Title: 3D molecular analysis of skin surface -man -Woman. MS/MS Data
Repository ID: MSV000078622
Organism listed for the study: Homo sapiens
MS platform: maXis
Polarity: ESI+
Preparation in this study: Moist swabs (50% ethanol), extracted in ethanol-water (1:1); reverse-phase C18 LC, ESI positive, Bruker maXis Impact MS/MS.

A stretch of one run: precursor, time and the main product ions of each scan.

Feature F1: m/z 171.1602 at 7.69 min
strong (>30%): 131.9485 135.0961 139.9816 163.9660

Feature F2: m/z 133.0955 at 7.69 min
strong (>30%): 105.0527 114.0926 115.9684 117.0401 118.0476 121.0871 131.0595

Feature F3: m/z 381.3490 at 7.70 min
strong (>30%): 98.9775 250.0742 251.0852 253.0407 272.0669 272.1122 273.0830 337.1931 339.1177 358.8799 373.2813 378.6673 379.2057 379.2367 379.2754 379.3064 379.8142

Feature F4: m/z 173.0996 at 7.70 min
strong (>30%): 88.8892 112.9473 127.1065 133.0681 153.9520

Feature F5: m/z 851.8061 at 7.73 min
strong (>30%): 162.9374 226.9490 270.9838 353.3073 382.8482 389.1812 393.3311 405.1370 411.3645 430.9306 431.9225 451.3781 480.3638 481.3433 482.3556 511.2587 539.3878 540.3945 597.4407 644.8604 665.6868 715.3879 782.5123 785.8611 837.1347
medium (5-30%): 269.0254 362.9277 385.2033 412.3376 460.9441 584.9059 600.4404 704.7678 761.7020 811.4059 846.7708

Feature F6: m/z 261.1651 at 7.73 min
strong (>30%): 116.9728 194.1255 217.8793 259.0691 259.1229

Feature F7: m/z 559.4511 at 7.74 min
strong (>30%): 158.9616 201.0843 253.8765 267.1846 271.1345 295.0837 301.9904 311.2897 331.0677 347.8865 376.8915 401.9872 420.7560 444.8788 471.3315 474.1478 490.8475 491.0018 500.3133 512.9247 513.3799 554.9492 557.3188
medium (5-30%): 256.9452 284.9960 406.9212 538.3184 554.7664

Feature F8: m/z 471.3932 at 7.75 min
strong (>30%): 107.0438 124.0404 135.0005 226.9533 303.0563 334.0320 350.3550 369.3467 401.2654 429.1624 451.2005 468.7818 469.2213 469.3035 469.3722
medium (5-30%): 217.9497 381.2807 408.1623 428.2333 430.1625 448.1877 464.9383 465.2129 469.4023

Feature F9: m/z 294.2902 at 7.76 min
strong (>30%): 134.0681 142.1223 158.9632 160.1293 179.0664 180.0729 181.0677 226.9507 292.1396
medium (5-30%): 161.0580 161.1213 162.0648 185.1495 251.0753

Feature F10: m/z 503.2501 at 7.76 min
strong (>30%): 389.1785 398.1664 457.1621 458.1671 500.3019 501.3617
medium (5-30%): 164.9258 169.0021 213.0630 220.9504 224.9822 270.9772 325.8747 326.7805 456.7797 459.1728 480.1108 480.1500 501.3256 501.3450

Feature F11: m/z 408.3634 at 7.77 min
strong (>30%): 124.9330 135.0053 137.0452 206.1553 221.1716 222.1791 236.1576 248.1550 249.1685 250.1787 251.1873 266.1678 268.1712 270.9840 362.2990 365.8526 367.1920 368.1931 372.7621 406.2554 406.2915 406.3597
medium (5-30%): 363.2989 370.8859 406.2113

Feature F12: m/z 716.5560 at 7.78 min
strong (>30%): 226.9529 232.9002 238.9053 242.9233 270.9611 308.0022 353.2626 357.1477 358.1637 362.9242 380.9509 384.1828 387.7422 456.8567 528.2834 551.2947 560.9844 564.9169 583.8721 648.4837 648.5597 651.8779 672.1147 713.4578 713.5641 714.3989 714.4467 714.4999 714.6169
medium (5-30%): 385.1957 547.5356 653.9116 672.2076 690.7978 713.4207

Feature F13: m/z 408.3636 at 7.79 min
strong (>30%): 221.1736 222.1810 250.1766 362.3020
medium (5-30%): 134.9962 136.9266 150.0857 150.1271 164.1082 165.0962 178.1190 206.1438 220.1664 236.1635 237.1712 238.8996 249.1752 249.2160 251.1830 252.1301 253.1801 266.1674 267.0584 267.1798 270.9877 321.9007 363.2925 366.7519 367.1948 369.3630 371.1682 386.2007 406.2040 406.2320 406.2880 406.7283

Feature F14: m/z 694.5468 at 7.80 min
strong (>30%): 268.9542 270.9713 321.1764 337.0983 353.2857 368.2014 395.2664 406.9542 408.3121 412.9974 489.8925 496.1396 560.8769 576.0911 624.8438 642.9987 650.1782 653.1395 675.7626 691.4556 691.5031 691.9971 692.5002 692.6411
medium (5-30%): 271.9811 294.9408 315.0052 339.0300 366.8510 430.9192 556.8786 626.8548 638.7926 657.3670

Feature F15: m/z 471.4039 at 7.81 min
strong (>30%): 172.1105 173.1117 182.0870 246.0504 267.0876 270.9845 336.9156 384.2058 389.1740 405.9313 426.3260 429.1614 469.1406 469.2296 469.2924 469.3913
medium (5-30%): 444.2044 465.8108 468.2963

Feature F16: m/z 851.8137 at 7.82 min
strong (>30%): 430.9233 481.3504 539.3910 540.4017
medium (5-30%): 135.0009 170.9638 176.9762 226.9479 270.9746 304.9165 327.2095 385.2003 389.1774 391.2102 392.6953 393.3240 393.3542 393.9818 394.3215 412.3305 436.9790 482.3539 484.1796 485.3668 488.9593 490.4651 498.8957 537.4843 541.3708 549.8809 663.3083 715.8260 716.8165 726.3734 782.8203 789.6660

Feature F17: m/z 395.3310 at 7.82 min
strong (>30%): 296.2031 343.2637 393.2059
medium (5-30%): 343.2010 353.2894 359.2006 393.6975

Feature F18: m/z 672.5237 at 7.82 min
strong (>30%): 200.9521 226.9479 228.9637 256.9649 281.1401 313.1891 345.2203 348.2177 373.0509 381.2887 381.3166 382.2831 383.2268 384.1833 385.1909 432.8668 503.1312 505.9111 525.1561 536.8756 612.8406 625.8588 626.8597 648.9205 669.2713 669.4155 669.6729 669.9572
medium (5-30%): 391.8401 418.1936 605.1070

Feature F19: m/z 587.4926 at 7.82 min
strong (>30%): 132.9970 202.9910 254.8831 314.9910 320.8662 331.1698 345.0133 356.9039 380.9126 401.9402 406.9582 408.2035 447.9025 449.8628 453.2157 457.1552 519.1182 543.2150 564.2512 584.3539 585.2537 585.3404 585.3789
medium (5-30%): 437.1662 583.2097

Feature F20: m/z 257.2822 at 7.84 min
strong (>30%): 103.0737 117.0904 131.1017 131.9095 145.1279 157.1162 159.1304 163.1413 167.1481 171.1411 173.1906 177.1593 187.1565 201.1810 205.1687 214.1341 215.8905 237.2176 255.1836 255.2209
medium (5-30%): 104.0759 119.0440 201.1302 211.1166 220.2066

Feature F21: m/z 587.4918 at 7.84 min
strong (>30%): 225.0876 301.0691 301.2072 332.1887 337.2158 337.3364 384.1863 401.2272 407.2721 411.4711 543.3830 571.2025 573.0872 580.0772 581.2615 584.3598 585.2452 585.3655
medium (5-30%): 555.8564

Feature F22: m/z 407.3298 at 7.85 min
strong (>30%): 133.0867 134.9988 192.0939 206.1503 221.1703 242.9272 249.1974 250.1723 267.1759 270.9849 278.2123 367.1820 367.2069 368.1864 405.0786
medium (5-30%): 405.4511

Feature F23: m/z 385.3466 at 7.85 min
strong (>30%): 96.0852 239.2372 240.2478 253.1362 272.0646 327.1885 345.2141 347.2276 383.2720
medium (5-30%): 288.8833 299.1767 300.1653 317.1743 325.2119 347.3351 363.3918 383.1963

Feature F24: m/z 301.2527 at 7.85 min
strong (>30%): 162.9050 257.2453 258.2471 275.2697
medium (5-30%): 138.1379 143.0999 187.0912 187.1701 216.1976 238.2300 241.2430 258.2770 259.2478 261.1254 295.1909

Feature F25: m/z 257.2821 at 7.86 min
strong (>30%): 97.0983 103.0728 111.1217 125.0938 139.1115 159.1363 177.1664 187.1681 215.2014
medium (5-30%): 91.0487 98.0989 101.0594 109.1006 111.0798 115.9599 117.0925 125.1294 139.9872 145.1211 149.1248 153.1270 154.1304 162.1418 163.1488 167.1381 173.1570 174.1585 192.0032 195.1648 201.1854 209.1958 219.2079 220.2129 224.1039 229.1572 237.2180

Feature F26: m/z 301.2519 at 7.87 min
strong (>30%): 109.0964 110.1026 185.8878 229.0458 234.1176 239.2419 240.2419 257.2497 258.2527 261.0358 276.2566 299.1841 301.2561
medium (5-30%): 260.2712

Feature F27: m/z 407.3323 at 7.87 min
strong (>30%): 220.1686 221.1728 250.1785 251.1758 362.3021 367.1994
medium (5-30%): 125.0315 137.0808 150.0813 150.8379 178.1196 184.8826 192.1273 193.1436 206.1559 210.1149 236.1705 248.1908 249.0975 249.1676 249.2232 250.1161 253.7448 266.1710 267.1929 279.2127 334.3141 334.9475 339.2583 358.3463 363.3014 368.2255 405.1193 405.1978
weak (<5%): 252.2953 368.3936

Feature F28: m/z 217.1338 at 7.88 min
strong (>30%): 146.0909 167.0558 187.1432 215.0847

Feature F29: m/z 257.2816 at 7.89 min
strong (>30%): 115.9640 122.0457 122.0677 129.0864 135.1052 145.0847 187.1593 191.9726 201.1839 210.1261 213.1336 215.1982 215.8788

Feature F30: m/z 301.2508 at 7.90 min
strong (>30%): 240.2304 241.2431 244.8351 258.2546 263.1970 299.1767

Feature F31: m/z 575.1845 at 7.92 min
strong (>30%): 149.0394 161.0537 345.2169 438.1865 529.0990 529.1494 529.1906 540.3516 540.8658 571.5539 573.3821
medium (5-30%): 543.1552 568.5230 573.3297

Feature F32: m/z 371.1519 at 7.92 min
strong (>30%): 149.0428 265.0279 268.9871 285.0051 301.2131 302.2107 355.0694 357.0721 369.1989 369.3059
medium (5-30%): 225.0426 250.9752 266.0126 266.9958 286.0156 304.9689 314.1831 320.1576 355.1209 355.3234 356.0670 358.2060 369.2634

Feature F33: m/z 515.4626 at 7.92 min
strong (>30%): 158.9680 167.0708 177.1088 244.9750 270.9814 299.0708 299.1454 310.8380 424.9060 475.3893 481.1768 506.8159 513.3378
medium (5-30%): 486.0776

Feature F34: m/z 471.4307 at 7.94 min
strong (>30%): 132.9856 135.0033 173.0752 286.0359 335.9306 381.2898 431.1510 468.3743 468.5423 469.2058 469.2754 469.3954
medium (5-30%): 389.1747 437.8243 439.7624 439.8709 440.1380 464.8413 469.8654

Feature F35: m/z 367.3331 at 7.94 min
strong (>30%): 113.0892 158.9621 164.9251 301.2036 320.2823 321.2053 326.0232 365.1612 365.2068

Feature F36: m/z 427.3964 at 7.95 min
strong (>30%): 226.9556 384.1913 425.2832
medium (5-30%): 75.0169 186.8843 288.9203 294.2854 294.9377 315.1715 330.2655 351.1127 356.9005 362.9084 362.9242 362.9332 367.2135 381.3287 389.1707 392.1951 402.2080 406.3407 408.3165 421.2514 423.3367 423.9305 425.7474

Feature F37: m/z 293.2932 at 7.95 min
strong (>30%): 133.0647 160.1364 161.0561 162.0658 273.2155 291.1161
medium (5-30%): 90.0468 103.0512 118.0387 133.0338 158.9650 161.1360 179.0631 180.0820 224.9651 258.7513 274.1383 275.2332 275.3256 291.2248
weak (<5%): 140.1022

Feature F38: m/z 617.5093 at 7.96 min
strong (>30%): 213.1129 282.2689 286.9482 329.4087 377.9940 428.2467 430.9167 451.2184 481.8400 489.1308 498.9000 509.3136 569.1619 573.4149 611.6293 615.1183 615.4687
medium (5-30%): 572.7385 610.9111

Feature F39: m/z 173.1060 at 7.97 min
strong (>30%): 164.1209

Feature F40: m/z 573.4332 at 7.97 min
strong (>30%): 226.9478 247.1972 294.9373 301.2136 309.1596 314.9980 327.0043 346.2080 384.1894 389.1743 391.2023 430.0067 437.1953 506.2825 524.8141 525.1512 526.1506 526.1871 529.1534 529.9776 530.1105 550.1141 562.7916 563.3582 570.8828 571.3060 571.3631 571.4011
medium (5-30%): 527.7720 571.1348
